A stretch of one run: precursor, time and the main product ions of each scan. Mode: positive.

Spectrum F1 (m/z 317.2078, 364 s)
111.1184 0.12
167.1049 0.12
173.0801 0.10
189.1628 0.09
249.1333 0.12
255.0559 0.05
263.2388 0.07
281.2823 0.11
282.2415 0.10
292.9502 0.11
315.1890 0.08
317.2040 1.00

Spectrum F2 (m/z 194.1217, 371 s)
152.9353 0.18
170.9720 0.12
176.1106 0.12
177.0328 0.18
194.1186 1.00

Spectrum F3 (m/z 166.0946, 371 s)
84.9604 0.12
119.9479 0.13
124.0836 0.35
125.0884 0.19
143.9987 0.34
166.0965 1.00

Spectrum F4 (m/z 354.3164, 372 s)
95.0167 0.07
113.0316 0.14
117.0714 0.15
131.0909 0.17
147.0821 0.28
169.1183 0.08
187.1502 0.07
199.0454 0.07
208.1679 0.11
241.2107 0.09
288.9197 0.12
293.1606 0.08
313.2959 0.39
314.2825 0.08
329.6851 0.03
330.9091 0.07
331.2997 0.68
332.2952 0.09
336.2934 0.07
339.2100 0.05
349.3337 0.06
350.3112 0.04
354.3185 1.00

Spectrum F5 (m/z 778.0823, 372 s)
224.1089 0.21
225.9333 0.27
231.1589 0.28
233.1744 0.18
243.9466 0.23
247.1717 0.24
281.2530 0.33
308.2274 0.29
318.9356 0.21
333.8815 0.17
338.9386 0.23
349.2766 0.29
357.9493 0.18
402.9589 0.20
415.2037 0.21
418.2640 0.20
429.9495 0.24
449.9586 0.24
485.2471 0.15
493.3057 0.17
521.9512 0.20
561.9711 0.15
672.9044 0.19
693.9790 1.00
733.0783 0.15
736.0284 0.21
736.0881 0.25
778.0784 0.38

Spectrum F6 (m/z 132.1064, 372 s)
86.0977 0.84
87.0985 1.00

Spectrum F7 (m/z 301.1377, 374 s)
239.2386 0.12
265.0595 0.16
277.9072 0.16
279.0253 0.04
299.1106 0.16
301.1402 1.00

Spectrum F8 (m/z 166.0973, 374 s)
81.0398 0.25
120.0782 0.21
125.9813 0.20
138.0481 0.19
139.1266 0.13
151.0031 0.20
162.0171 0.24
166.0995 1.00

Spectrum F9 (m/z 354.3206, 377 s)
80.9449 0.21
147.0871 0.18
148.0852 0.16
149.0210 0.14
149.0780 0.11
161.0566 0.14
181.1337 0.23
182.9525 0.08
231.1415 0.16
234.0952 0.11
249.2314 0.15
251.9909 0.10
252.8708 0.15
267.2416 0.12
295.1662 0.18
297.2467 0.16
315.0987 0.18
315.1377 0.12
317.2554 0.15
331.3040 1.00
332.2995 0.12
333.1997 0.19
337.1678 0.11
339.3581 0.11
349.3009 0.11
350.2937 0.11
352.2170 0.15
354.3160 0.92

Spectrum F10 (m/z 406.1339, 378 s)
125.0263 0.10
177.9806 0.07
213.1541 0.16
223.0619 1.00
224.0568 0.11
225.0458 0.14
225.7924 0.11
226.0460 0.13
227.0186 0.17
256.1387 0.19
284.0541 0.13
296.9619 0.15
297.0807 0.12
300.0614 0.24
300.1255 0.11
301.1457 0.26
305.9308 0.04
306.2669 0.14
341.2357 0.14
347.2675 0.12
348.2686 0.20
364.2164 0.18
383.1493 0.09
388.2838 0.14
389.1080 0.15
404.2956 0.13

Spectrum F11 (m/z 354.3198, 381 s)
93.0369 0.13
95.0186 0.26
99.0630 0.15
147.0790 0.25
157.0993 0.15
175.0382 0.22
176.1319 0.10
191.1494 0.16
245.2267 0.11
293.1262 0.04
293.1718 0.15
293.2676 0.10
313.2872 0.52
324.1897 0.09
330.2884 0.18
331.3026 1.00
333.2935 0.16
336.3150 0.11
336.3682 0.04
339.3240 0.15
345.2348 0.13
349.3159 0.16
350.2130 0.04
350.2846 0.17
354.3153 0.71

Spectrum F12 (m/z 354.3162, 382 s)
95.0148 0.19
145.1092 0.16
147.0820 0.08
149.0989 0.08
174.0793 0.09
197.1642 0.08
268.8167 0.04
303.2729 0.08
311.1977 0.08
313.2995 0.06
315.1094 0.08
331.2020 0.06
331.3054 1.00
332.3056 0.19
335.2646 0.15
350.3164 0.04
354.3178 0.92

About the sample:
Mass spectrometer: maXis
Sample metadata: run type: blank
Study: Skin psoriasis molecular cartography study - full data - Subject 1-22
